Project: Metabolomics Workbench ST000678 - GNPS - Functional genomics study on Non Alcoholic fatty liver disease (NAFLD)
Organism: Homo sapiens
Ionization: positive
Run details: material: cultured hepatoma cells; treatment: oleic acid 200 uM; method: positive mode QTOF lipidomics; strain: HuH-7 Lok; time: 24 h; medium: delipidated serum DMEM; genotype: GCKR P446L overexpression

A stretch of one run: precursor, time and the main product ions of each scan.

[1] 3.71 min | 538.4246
Vs, over 70% | 538.4274
W, up to 10% | 495.2877 480.2863 480.2523 462.2599 413.2567 301.1369 184.0702 104.1047

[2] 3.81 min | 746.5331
Vs, over 70% | 746.5380
M, 10 to 30% | 728.5237 184.0741
W, up to 10% | 729.5954

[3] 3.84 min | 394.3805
Vs, over 70% | 394.3763
S, 30 to 70% | 151.0289 150.0253 149.0241 59.0631
M, 10 to 30% | 377.3256 195.1215 169.0393 152.0302
W, up to 10% | 377.2776 376.1524 341.2019 311.1387 282.1684 281.1723 269.1697 264.1647 232.9172 170.0377 168.0333 167.0315 116.1426 114.1376 113.1314 88.1115 71.0891 59.0855

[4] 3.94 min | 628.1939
Vs, over 70% | 628.1906 371.1005 355.0703
M, 10 to 30% | 445.1208 429.0879 341.0169 281.0501 266.9978 223.0621
W, up to 10% | 611.1705 593.1571 577.1240 389.1080 297.0840 241.0760 207.0312 149.0421 73.0477

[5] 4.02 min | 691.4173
Vs, over 70% | 413.2661
S, 30 to 70% | 691.4177
M, 10 to 30% | 301.1411
W, up to 10% | 184.0720

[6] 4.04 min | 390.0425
Vs, over 70% | 149.0224
S, 30 to 70% | 373.3038 279.1551 167.0344
M, 10 to 30% | 261.1493 150.0317
W, up to 10% | 279.1664

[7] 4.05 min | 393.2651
Vs, over 70% | 150.0258 149.0226
S, 30 to 70% | 151.0274
M, 10 to 30% | 281.1642 169.0378 168.0363 167.0330
W, up to 10% | 280.1627 279.1587 263.1526 262.1515 122.0309 121.0275 114.1353 113.1316 72.0900 71.0864 57.0717

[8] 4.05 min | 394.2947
Vs, over 70% | 394.2925 151.0278 150.0258
S, 30 to 70% | 152.0300 149.0223
M, 10 to 30% | 281.1634 169.0388 168.0365
W, up to 10% | 377.3168 282.1669 280.1675 264.1596 263.1577 263.1443 262.1537 170.0414 167.0325 123.0360 122.0293 114.1360 113.1307 72.0900 71.0875 58.0746 57.0720

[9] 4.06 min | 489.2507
Vs, over 70% | 489.2502
S, 30 to 70% | 317.1052
M, 10 to 30% | 377.1219 204.9797
W, up to 10% | 487.6982 487.6733 335.1270 335.1110 316.1060 291.1412 273.1223 273.1096 265.0115 265.0038 246.9841 222.9867 169.0964 169.0874 167.0755 160.9891 99.0899

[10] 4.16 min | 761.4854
Vs, over 70% | 761.4819
S, 30 to 70% | 219.1737
W, up to 10% | 744.4618 743.5353 688.3978 632.3318 203.1394 184.0713 179.1063

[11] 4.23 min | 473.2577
Vs, over 70% | 413.2695
M, 10 to 30% | 415.2743 59.0635
W, up to 10% | 456.3088 414.2637 353.2546 83.0590

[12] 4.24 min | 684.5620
Vs, over 70% | 684.5614
M, 10 to 30% | 667.5425
W, up to 10% | 667.3488 667.3246 643.3307 643.3013 643.2770 624.2378 546.2902 543.4529 543.4252 415.2639 413.2496 341.3307 294.1197 279.1580 184.0723 177.1187 133.0919 89.0575 59.0614

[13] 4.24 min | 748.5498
Vs, over 70% | 748.5502
M, 10 to 30% | 730.5405 184.0728
W, up to 10% | 731.4766 220.1768

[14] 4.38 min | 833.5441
Vs, over 70% | 833.5430
M, 10 to 30% | 704.3895 219.1743
W, up to 10% | 830.8941 816.5135 798.5092 760.4534 742.4471 686.4054 686.3740 658.3817 648.3365 630.3171 598.3483 592.2766 542.2840 524.2769 486.2210 468.2168 380.1938 380.1804 362.1708 163.1113

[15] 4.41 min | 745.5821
Vs, over 70% | 745.5816
M, 10 to 30% | 184.0722
W, up to 10% | 728.4953 728.4648 727.5650 727.5090 710.5143 686.4626 604.5372 604.4634 391.2827 355.2625 279.1640 219.1720 185.0761 124.9975 86.0974

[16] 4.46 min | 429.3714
Vs, over 70% | 429.3730
M, 10 to 30% | 411.3627
W, up to 10% | 412.3467 411.3209 393.3518 383.3333 369.3234 361.3154 295.2135 199.1417 165.0939 59.0611

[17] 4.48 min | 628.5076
Vs, over 70% | 628.5119
M, 10 to 30% | 611.4698 485.3512 371.1037
W, up to 10% | 611.5152 611.4961 611.4448 611.4150 611.3762 593.4342 524.3002 453.3555 429.0817 359.2292 359.2120 359.1908 355.0735 350.3408 350.3278 335.2519 291.2323 281.0527 266.9989 253.1386 223.0623 165.0975 147.0842 135.0793 133.0861 121.0644 89.0608 71.0865

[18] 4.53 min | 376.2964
Vs, over 70% | 376.2983
S, 30 to 70% | 359.3168 341.3053
M, 10 to 30% | 256.9698
W, up to 10% | 359.2382 359.2101 293.1681 285.2760 267.2786 249.2589 180.1454 109.1005 81.0701 57.0743

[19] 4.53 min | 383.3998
Vs, over 70% | 301.1412
M, 10 to 30% | 383.4000 365.3182
W, up to 10% | 338.9920 338.3504 323.2505 197.1299 179.1702 163.1115 145.1012 105.0829 93.0689 81.0715

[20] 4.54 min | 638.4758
Vs, over 70% | 621.3112
S, 30 to 70% | 301.1418
M, 10 to 30% | 638.4769
W, up to 10% | 582.2607 509.1850 377.0993 377.0819 360.3179 339.3377 339.2874 321.0341

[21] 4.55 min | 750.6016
Vs, over 70% | 413.2681
S, 30 to 70% | 184.0739
W, up to 10% | 732.5565 732.5240 609.5110 496.3360 495.3197 494.3166 186.0764 185.0760

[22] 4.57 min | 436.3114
Vs, over 70% | 391.2842 149.0224
S, 30 to 70% | 419.3190
M, 10 to 30% | 419.3900 419.1561 377.1261 376.2815 279.1608 167.0331
W, up to 10% | 419.3500 419.1811 418.1656 401.3957 401.2941 391.3495 383.3577 293.1652 275.1757 275.1665 267.0508 261.1389 261.0317 217.0565 197.1290 127.1460 123.1197 113.1328 95.0853 85.1029 71.0848 57.0699

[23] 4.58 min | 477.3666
Vs, over 70% | 417.1587
S, 30 to 70% | 335.1769
M, 10 to 30% | 477.3701 361.0963 305.0344 279.1153 271.2035 223.0506
W, up to 10% | 436.3028 435.1749 418.1627 415.8461 305.1683 287.0250 281.1321 243.1756 241.0619 229.0016 225.0631 215.1417 213.1657 197.1254 193.0427 187.1076 159.0775 147.1162 147.0189 59.0618 57.0728

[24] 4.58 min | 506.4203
Vs, over 70% | 506.4198
S, 30 to 70% | 88.1125
M, 10 to 30% | 489.3178 489.2166 433.2610 433.1504 377.0934
W, up to 10% | 489.4212 489.3662 489.2947 489.2532 489.1832 471.2318 433.2308 377.2034 377.1856 353.3403 321.1558 321.0238 265.0536 233.1534 227.2038 116.1416 116.1070 115.0826 102.1283 59.0704

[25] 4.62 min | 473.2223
Vs, over 70% | 417.1595
S, 30 to 70% | 473.2226
M, 10 to 30% | 361.0962
W, up to 10% | 417.2574 361.1935 305.1303 305.0336 229.0011 210.9912 165.0298 159.0205 147.1166 147.0197 117.0094

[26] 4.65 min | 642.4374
Vs, over 70% | 625.3220
S, 30 to 70% | 642.4405 625.4093
M, 10 to 30% | 513.2020 512.1898 505.3636 385.2982
W, up to 10% | 625.5063 624.3217 582.2653 569.2935 569.2703 569.2440 513.1720 511.2176 505.3432 491.3411 487.3516 487.3291 467.3769 457.1419 455.1353 337.1790 239.2415 225.0583 216.1545 129.0564 119.0908 119.0840 105.0715

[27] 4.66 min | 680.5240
Vs, over 70% | 680.5211
S, 30 to 70% | 621.3110 184.0727 59.0629
W, up to 10% | 678.1993 622.3215 565.2485 509.1903 453.1189 60.0647

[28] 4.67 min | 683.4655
Vs, over 70% | 623.3177
M, 10 to 30% | 624.4334 622.3155 567.2559 511.1929 500.4415
W, up to 10% | 643.2975 624.3208 621.3168 566.2499 565.2488 510.1905 509.1769 455.1245 454.1251 453.1211 337.1823 336.1781 280.1160 272.2088 223.0499

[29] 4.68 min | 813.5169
Vs, over 70% | 813.5209
M, 10 to 30% | 377.1789
W, up to 10% | 795.5891 795.5487 795.4813 757.4545 643.3046 628.5429 595.4100 595.3616 595.3382 539.2867 387.2898 364.3091 314.2545 219.1722 193.1721 193.1270 185.0737 184.0743

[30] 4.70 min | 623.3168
Vs, over 70% | 623.3183
M, 10 to 30% | 567.2553 511.1945 510.1901
W, up to 10% | 621.3290 566.2490 509.1856 455.1292 454.1257 453.1225 435.1620 434.1594 399.0667 398.0692 337.1833 336.1824 335.1782 281.1216 280.1173 279.1154 273.2127 272.2106 271.2063 225.0577 224.0553 223.0500 216.1471 215.1427

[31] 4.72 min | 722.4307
Vs, over 70% | 722.4309
S, 30 to 70% | 621.3118
M, 10 to 30% | 102.1281
W, up to 10% | 565.2475 509.1886 496.3484 453.1152 433.1574 335.1761 279.1155 271.2074 184.0728 101.1076 60.0838

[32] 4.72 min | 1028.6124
Vs, over 70% | 621.3126
S, 30 to 70% | 638.3375
M, 10 to 30% | 1028.6077
W, up to 10% | 565.2495 509.1860 391.2818

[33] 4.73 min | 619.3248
Vs, over 70% | 478.4317
S, 30 to 70% | 478.4133
M, 10 to 30% | 509.1866
W, up to 10% | 196.1764

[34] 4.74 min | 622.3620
Vs, over 70% | 566.2524 510.1899
S, 30 to 70% | 509.1871
M, 10 to 30% | 565.2498 454.1272 453.1231 336.1819 335.1778 280.1195 279.1146 272.2094 223.0521
W, up to 10% | 620.3339 434.1586 433.1537 398.0655 397.0621 377.0923 298.1295 297.1267 271.2054 244.9977 244.1770 243.1740 242.1985 242.0665 241.1977 241.0623 224.0552 216.1461 215.1434 214.1664 213.1651 205.0406 159.0799

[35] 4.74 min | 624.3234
Vs, over 70% | 624.3207
M, 10 to 30% | 568.2573 512.1945
W, up to 10% | 622.3163 567.2766 567.2559 511.1912 510.1967 456.1252 455.1302 454.1219 435.1500 399.0634 338.1869 337.1824 336.1805 335.1734 282.1272 281.1180 280.1177 279.1197 273.2145 272.2147 271.2039 226.0579 225.0553 224.0533 223.0528

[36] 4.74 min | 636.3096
Vs, over 70% | 619.2980 495.4362
S, 30 to 70% | 621.3240 621.2961 509.1813 184.0742
M, 10 to 30% | 565.2382 521.4589 495.4684

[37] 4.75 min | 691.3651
Vs, over 70% | 691.3599
M, 10 to 30% | 413.2634 184.0721 71.0617
W, up to 10% | 640.7878 529.5216 301.1404 69.0456

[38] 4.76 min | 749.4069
Vs, over 70% | 749.4141
S, 30 to 70% | 184.0721 129.1014
M, 10 to 30% | 643.2922
W, up to 10% | 731.5535 731.5248 691.3642 505.3317 185.0764 129.1360 87.0556

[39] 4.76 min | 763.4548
Vs, over 70% | 763.4537 143.1537
M, 10 to 30% | 703.3103 184.0709 143.1189
W, up to 10% | 746.5231 745.5530 728.4919 722.2709 722.2501 719.3285 710.4884 686.4926 676.5112 643.3167 643.2805 639.4736 621.2931 578.5261 522.3923 505.3539 447.6924 340.2971 338.2720 337.2749 337.2602 312.2625 311.2597 310.2416 185.0743

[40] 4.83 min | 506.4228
Vs, over 70% | 506.4161
S, 30 to 70% | 88.1132
M, 10 to 30% | 489.3117
W, up to 10% | 489.4359 489.3251 465.3510 433.2519 377.1960 377.1733 271.2003 163.1114 116.1401 116.1025 59.0645
